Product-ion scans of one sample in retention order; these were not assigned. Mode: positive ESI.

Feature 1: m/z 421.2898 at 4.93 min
143.1065|22; 145.0991|15
182.1141|18; 190.0031|18
193.1131|19; 202.1615|18
204.0933|15; 206.2142|15
222.7710|15; 263.0859|14
293.1438|13; 297.3434|18
319.1024|16; 330.1036|15
333.1373|19; 335.1711|17
349.1866|15; 351.1905|21
366.4323|25; 375.7413|22
378.1526|16; 385.2334|15
387.7180|20; 390.3994|24
393.1057|24; 403.2090|18
403.2656|20; 404.2848|17
407.2436|28; 413.3797|16
419.2413|55; 419.2767|46
421.2874|100

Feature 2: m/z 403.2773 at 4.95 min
123.1174|12; 135.0818|27
139.0038|26; 187.0218|19
189.0879|24; 189.1345|22
195.0291|26; 205.1183|9
226.2163|100; 227.1234|14
227.2126|25; 228.2195|15
240.2816|20; 243.1657|33
247.1202|26; 260.1597|15
270.2433|90; 271.2449|32
272.2489|21; 274.1010|19
275.1366|24; 281.1346|22
311.1670|31; 329.1570|26
336.9627|15; 338.1914|21
345.9252|3; 347.1887|26
348.2242|11; 349.2389|13
368.2520|15; 369.2496|32

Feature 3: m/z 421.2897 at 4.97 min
126.1056|32; 135.1026|16
142.0750|26; 153.1360|19
154.1425|22; 167.0849|19
243.0974|19; 253.0943|18
267.1661|21; 267.9605|13
280.2942|17; 293.1643|23
295.1203|22; 306.1736|17
309.1690|14; 319.7214|19
331.2329|15; 344.2540|19
347.1294|23; 349.1719|22
356.7701|21; 361.2351|20
362.2231|15; 364.2715|26
372.2810|12; 379.1209|24
383.2126|17; 383.2750|22
390.9188|11; 398.1971|22
401.2292|25; 417.0786|22
419.2473|37; 419.2713|36
419.6923|24; 421.2887|100

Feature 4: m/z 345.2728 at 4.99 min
105.0331|7; 112.0740|6
118.0903|11; 139.0030|6
155.1027|6; 160.9977|7
163.0981|6; 164.0807|8
167.1363|9; 173.9905|7
186.1083|6; 219.0967|8
219.1703|7; 219.7630|7
226.1704|6; 226.2171|100
226.8684|7; 227.2179|23
228.9446|8; 233.0860|7
246.1074|8; 248.1066|6
254.1244|8; 265.0038|7
271.1477|8; 280.2642|6
292.2313|6; 293.1336|8
293.2052|7; 299.2754|11
304.1361|8; 311.1564|6
313.2735|8; 314.2466|7
329.2508|6; 345.2727|61

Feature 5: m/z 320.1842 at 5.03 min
149.1281|96; 153.1482|81
206.8836|28; 225.8652|74
239.1291|89; 241.0226|59
260.1692|28; 261.1107|83
262.1817|51; 276.2006|74
277.1441|89; 279.1191|68
283.2040|68; 286.1827|55
318.1964|100

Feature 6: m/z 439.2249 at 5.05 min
109.1062|13; 131.0799|23
135.0818|21; 139.0735|16
169.1107|18; 185.0645|8
203.0342|15; 206.1230|16
219.0674|17; 225.1481|19
243.1564|20; 249.0671|9
250.1708|16; 251.0720|9
263.2153|19; 282.1434|13
284.1261|15; 289.0453|17
298.0786|24; 300.8961|20
302.2164|15; 327.1596|8
353.2190|17; 359.2407|12
363.9299|15; 373.1381|18
381.2478|13; 383.2011|22
383.2479|8; 405.2902|12
419.2115|15; 422.2325|10
436.2232|10; 437.2295|12
437.2859|35; 439.2292|100

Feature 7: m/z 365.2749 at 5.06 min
109.0978|18; 121.0656|15
123.0379|17; 134.1051|18
145.0968|14; 147.0621|23
149.0626|18; 149.0918|18
161.0634|25; 173.1332|21
184.0668|20; 193.0746|15
215.9881|20; 229.0803|23
235.8596|18; 255.8248|22
255.9936|16; 262.2231|34
263.2217|19; 277.2404|23
295.0555|23; 295.3188|13
296.0957|24; 298.1370|26
299.2033|16; 305.9056|21
318.1541|19; 326.7997|21
338.1586|14; 360.8760|15
362.0642|13; 363.1633|18
363.2262|17; 363.2404|26
363.2730|20; 365.2770|100

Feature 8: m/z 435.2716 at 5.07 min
95.9586|21; 119.0809|16
141.0876|14; 149.1039|18
193.1686|16; 209.0508|19
219.0939|13; 227.1279|14
236.1837|13; 261.1045|14
261.1945|16; 272.7812|16
277.1310|15; 310.1323|20
313.1117|21; 322.2355|16
333.1956|15; 335.1728|21
357.3495|18; 361.1899|14
364.1920|16; 373.1842|24
375.1978|15; 377.2245|14
378.2380|17; 389.2954|20
393.9313|15; 399.2336|27
415.2720|16; 416.2419|16
417.0301|16; 417.2621|21
419.2849|25; 427.1422|15
433.2500|47; 435.2699|100

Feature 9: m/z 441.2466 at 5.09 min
151.0715|19; 152.9093|29
161.1037|27; 183.0688|22
223.1275|26; 229.0258|25
233.0707|19; 245.1434|23
261.1460|18; 265.2046|11
265.3148|14; 269.8828|16
279.1422|31; 281.8456|15
283.1503|25; 283.1972|18
297.1580|11; 303.1198|20
317.2313|21; 333.2061|17
342.6603|27; 343.1984|20
343.7222|8; 356.9165|19
359.3912|10; 399.0830|21
403.1928|15; 403.2528|14
408.0994|17; 421.2102|20
437.0753|20; 438.2453|9
439.2291|100; 439.7257|17

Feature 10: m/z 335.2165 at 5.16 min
137.0599|12; 155.1127|14
157.1146|11; 164.0629|14
175.8200|14; 177.0864|10
209.8227|8; 228.0663|12
229.0291|12; 229.0743|14
236.8724|18; 248.1162|13
250.2621|12; 254.3213|14
265.1984|12; 267.1435|13
269.1152|20; 280.2310|19
290.7159|12; 291.7553|7
299.1964|14; 301.1861|15
317.1820|7; 319.1879|19
322.2140|8; 331.1678|19
332.3823|8; 333.1375|19
333.2012|25; 333.3300|14
335.2193|100

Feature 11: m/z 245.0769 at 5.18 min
101.8566|68; 107.9657|78
126.0028|82; 128.1365|63
138.9960|43; 147.1200|85
154.9764|68; 157.0572|73
161.0154|88; 171.0964|47
173.0153|32; 173.0493|22
180.1347|80; 184.0964|72
189.1673|77; 192.0856|45
198.0846|38; 203.8915|100
205.1382|70; 225.1151|63
228.0151|55; 230.2777|73
237.0990|53

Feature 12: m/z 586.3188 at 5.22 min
171.1367|49; 193.1382|48
250.2527|43; 261.1173|54
265.1336|41; 275.1202|50
277.1741|47; 297.1309|39
299.1413|52; 303.2033|40
308.1516|44; 317.2920|42
331.1099|44; 335.1932|41
430.7078|54; 445.2569|52
462.2403|50; 466.1253|40
466.9679|43; 480.4485|50
511.2741|40; 511.8233|70
512.3143|41; 533.8306|43
534.8198|45; 535.6993|39
537.2252|45; 556.1790|48
557.9829|58; 563.4689|41
565.3319|46; 571.3141|41
583.3263|39; 584.2321|44
584.3123|82; 584.3450|100

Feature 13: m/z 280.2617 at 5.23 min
105.0654|23; 110.9706|18
114.0954|28; 134.1005|17
137.0996|20; 148.8149|3
165.1662|13; 177.1607|20
183.1176|15; 217.1510|23
237.0717|28; 238.0840|23
248.2386|24; 260.2370|27
263.1896|23; 263.2348|26
269.0860|9; 278.1493|11
278.1804|28; 278.2057|21
280.2617|100

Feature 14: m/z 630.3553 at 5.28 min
91.0474|11; 172.1420|11
180.1053|14; 181.1225|11
223.0890|12; 272.2587|11
289.1400|11; 317.1819|11
335.2295|10; 338.1072|11
344.1248|15; 345.1187|15
383.2439|12; 405.2660|11
407.2116|11; 411.1855|12
458.4778|11; 473.3159|11
501.2287|13; 541.4219|11
553.2584|11; 566.9560|15
590.1592|12; 596.8020|13
605.6205|11; 611.3422|14
613.3273|11; 615.3476|11
619.3434|10; 627.2559|11
627.3004|11; 627.3504|17
627.7097|13; 628.2875|24
628.3736|12; 630.3517|100

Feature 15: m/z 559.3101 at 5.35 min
135.1117|41; 171.1015|48
185.0751|42; 208.1134|47
215.1170|41; 215.1404|45
220.1053|39; 230.2473|49
245.1372|87; 279.1453|39
283.1670|42; 288.9232|42
291.2011|50; 295.2329|47
310.2826|50; 313.2170|45
355.2038|43; 357.1873|40
363.1780|43; 369.2206|47
370.2350|62; 373.2227|85
374.2649|41; 375.9340|42
387.2444|48; 401.2114|80
402.2542|49; 500.2135|41
501.3582|45; 521.3466|46
525.3077|100; 541.2901|42
543.2985|77; 543.3337|74
556.3051|42; 559.3129|73

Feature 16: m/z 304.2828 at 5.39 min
101.1407|9; 122.0838|7
142.1462|9; 145.9683|8
147.1127|9; 151.8064|7
171.0287|9; 179.0677|6
184.0802|8; 191.1736|7
197.1892|9; 198.1882|7
220.2206|9; 231.1877|6
243.9981|8; 246.9480|9
256.2571|7; 268.2619|14
269.2653|10; 281.1545|8
285.1837|9; 286.2712|8
287.2849|8; 288.2894|6
289.2042|7; 289.2482|5
294.1466|7; 302.2715|7
304.2846|100

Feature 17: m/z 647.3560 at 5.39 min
97.1044|22; 171.1589|17
242.1641|19; 243.1252|26
249.1077|16; 251.1191|20
259.1013|24; 269.1379|18
297.1719|18; 302.2127|20
329.1533|24; 353.2300|19
361.1783|20; 399.2224|21
405.2018|17; 419.2112|28
421.6517|23; 445.2776|25
451.6632|26; 487.2780|18
503.2445|23; 515.3819|23
536.9988|17; 545.1981|24
567.3824|17; 573.3289|23
589.2939|20; 595.3101|22
603.9708|20; 612.4428|17
629.4491|17; 643.4025|17
644.3975|21; 645.3120|22
645.3445|17; 647.3590|100

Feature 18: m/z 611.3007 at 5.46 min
99.0460|12; 109.0666|9
142.1225|10; 153.0818|8
157.0872|10; 185.1159|7
210.1053|8; 211.0960|7
211.1192|7; 221.1313|7
227.1234|10; 288.1492|6
289.1366|7; 293.0008|8
309.8203|8; 312.3338|12
345.3000|7; 361.1671|6
372.1927|7; 411.2299|9
423.1844|9; 437.2088|10
437.2837|9; 455.2320|7
473.2207|9; 488.1529|7
503.6698|11; 517.1503|7
517.2318|7; 539.2798|7
552.2804|8; 561.3116|9
602.7571|10; 609.2505|12
609.3123|8; 611.3022|100

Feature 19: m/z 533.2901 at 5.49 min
127.1112|61; 169.0926|41
177.1368|51; 181.0816|45
188.1040|50; 193.1216|44
235.9758|43; 249.1111|39
277.1708|52; 299.1724|50
318.1646|48; 329.1788|48
383.2401|47; 390.2464|46
399.2457|43; 419.2278|48
451.2491|39; 469.2977|48
479.2452|40; 485.1411|44
489.2663|44; 495.2808|51
515.3461|51; 518.2374|64
519.2800|77; 521.7275|49
522.2871|49; 523.2925|40
525.7495|54; 525.7952|43
529.9702|61; 530.8193|100
530.9695|43; 531.2889|40
531.3601|73

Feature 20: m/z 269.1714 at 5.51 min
108.0650|34; 109.0937|25
141.1206|16; 153.1212|25
250.1897|13; 251.1949|13
253.3161|22; 267.1577|100
269.1707|12

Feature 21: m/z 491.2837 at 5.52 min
116.0810|17; 151.1157|23
191.1022|25; 208.0275|19
246.0201|21; 261.1334|25
263.1700|20; 278.1691|23
281.1346|24; 284.9788|20
299.1929|26; 323.0792|19
331.2294|21; 333.2465|18
381.2127|22; 397.2168|21
399.2584|19; 403.2492|18
408.7796|24; 409.1902|19
418.8814|20; 419.2685|31
421.2596|17; 431.2448|18
439.0211|20; 454.3534|26
463.3235|28; 468.2289|23
471.1146|23; 471.2053|18
474.3255|26; 488.7204|24
489.2675|100; 489.3258|29
489.7769|27; 491.2844|50

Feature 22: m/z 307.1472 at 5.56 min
107.9284|23; 142.9993|41
149.0114|25; 157.0222|26
165.0048|28; 165.1327|23
169.0743|20; 171.9905|9
173.1383|26; 195.0624|26
195.0926|28; 210.9282|35
222.1060|32; 227.0602|23
227.1382|30; 245.0188|25
245.0749|34; 263.1956|26
286.0918|33; 291.1978|28
305.1533|47; 305.1616|16
307.1478|100

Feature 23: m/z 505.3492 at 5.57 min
111.0837|18; 117.0652|21
145.0991|20; 149.0940|19
157.0995|16; 206.0627|20
234.0137|19; 235.1232|23
258.2018|17; 317.1742|18
323.1826|18; 333.1663|27
344.8671|21; 356.2588|20
357.1798|17; 366.1960|19
385.1552|18; 390.2381|28
397.2085|18; 413.1166|22
433.2141|22; 457.2808|17
465.5492|22; 469.3532|27
470.2894|23; 471.3216|25
473.3243|20; 481.2642|52
487.3442|25; 489.2789|19
489.3097|24; 491.0636|18
491.1518|19; 503.2964|40
503.3299|26; 505.3493|100

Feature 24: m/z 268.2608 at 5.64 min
107.0844|38; 123.1129|24
125.0996|33; 135.0517|26
139.1438|52; 155.1424|39
175.0712|51; 177.1631|36
181.0092|23; 209.1572|40
211.2001|5; 227.0824|42
233.1590|34; 236.0795|39
248.0973|43; 252.1832|5
255.1503|37; 263.1150|5
268.2574|100

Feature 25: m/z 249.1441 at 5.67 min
103.0513|98; 135.0531|80
151.1181|100; 165.0919|86
203.1534|96; 231.1304|18
247.1766|88

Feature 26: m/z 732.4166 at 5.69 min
125.0619|8; 148.0777|6
150.1387|8; 226.9677|7
265.1435|6; 267.0786|9
346.1736|7; 363.2129|6
379.1756|8; 408.2328|9
424.2965|8; 437.1995|10
441.1927|6; 505.3333|6
543.1904|10; 572.2769|7
575.2852|7; 612.2417|9
613.3502|7; 613.8581|7
639.3104|8; 649.3896|7
666.3737|10; 695.1152|6
710.4285|7; 714.3900|7
721.4265|8; 721.9373|7
723.9440|7; 729.4094|18
729.4444|7; 729.9354|14
730.4307|7; 730.4868|7
730.6912|7; 732.4193|100

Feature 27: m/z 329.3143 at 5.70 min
135.0819|45; 163.1186|41
177.1634|20; 197.1196|27
268.2681|100; 268.7205|14
269.2749|49; 270.0664|26
270.2725|36; 271.1370|26
272.9491|35; 276.1811|36
277.1975|33; 283.1140|30
284.9051|35; 286.2841|34
286.3515|58; 287.2953|29
295.2164|31; 313.2141|37
329.3112|37

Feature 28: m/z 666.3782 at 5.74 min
116.8888|18; 121.0985|16
170.0127|15; 199.1669|47
210.1113|15; 239.1171|16
255.0774|16; 256.1211|19
270.0271|15; 308.2880|16
321.1144|21; 335.2225|19
338.1990|17; 356.3570|18
365.1385|24; 366.1280|17
382.1734|18; 406.2406|16
420.8515|15; 425.2115|15
441.1717|15; 456.2521|20
463.1653|20; 464.2668|22
491.2408|16; 497.2807|15
514.7546|15; 626.3128|15
631.4038|19; 642.7017|17
647.3893|20; 663.3671|15
663.8723|28; 663.9815|16
664.8280|17; 666.3687|100

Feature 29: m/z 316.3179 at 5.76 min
131.0299|18; 149.0603|23
150.0680|12; 152.0053|11
195.1239|19; 205.1214|17
218.9292|13; 227.0667|16
228.0394|11; 237.1944|18
256.0448|23; 260.1311|23
299.2001|16; 300.2994|18
302.1648|5; 314.1800|18
316.3214|100

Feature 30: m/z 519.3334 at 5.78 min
97.9596|48; 131.0503|52
173.1306|58; 188.0303|60
203.1732|51; 209.1314|60
228.1294|58; 233.1530|48
251.1792|58; 261.1045|58
312.0666|50; 328.1324|46
345.2039|58; 359.2407|66
365.2335|81; 374.7546|63
377.2284|82; 399.2545|54
403.2493|48; 416.2704|75
433.3057|46; 442.2717|71
461.2652|46; 463.1865|49
477.2735|56; 479.2714|48
481.1730|58; 481.3171|60
501.2474|57; 501.4925|50
501.5995|69; 503.3216|100
512.0801|62; 516.3949|50
517.2706|50; 517.3137|80

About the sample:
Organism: Homo sapiens
Instrument: maXis
Preparation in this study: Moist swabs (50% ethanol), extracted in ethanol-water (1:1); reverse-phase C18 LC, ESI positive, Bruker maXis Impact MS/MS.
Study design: Skin swabs from many body sites of two healthy volunteers were analysed by LC-MS/MS to map the molecular composition of the skin surface in 3D. Beauty products used by the subjects and blanks are also included.
Clinical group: healthy
Extract: ethanol-water (1:1)
Method: electrospray ionization (positive), C18 reverse phase, maXis Impact
Material: skin swab
Dataset: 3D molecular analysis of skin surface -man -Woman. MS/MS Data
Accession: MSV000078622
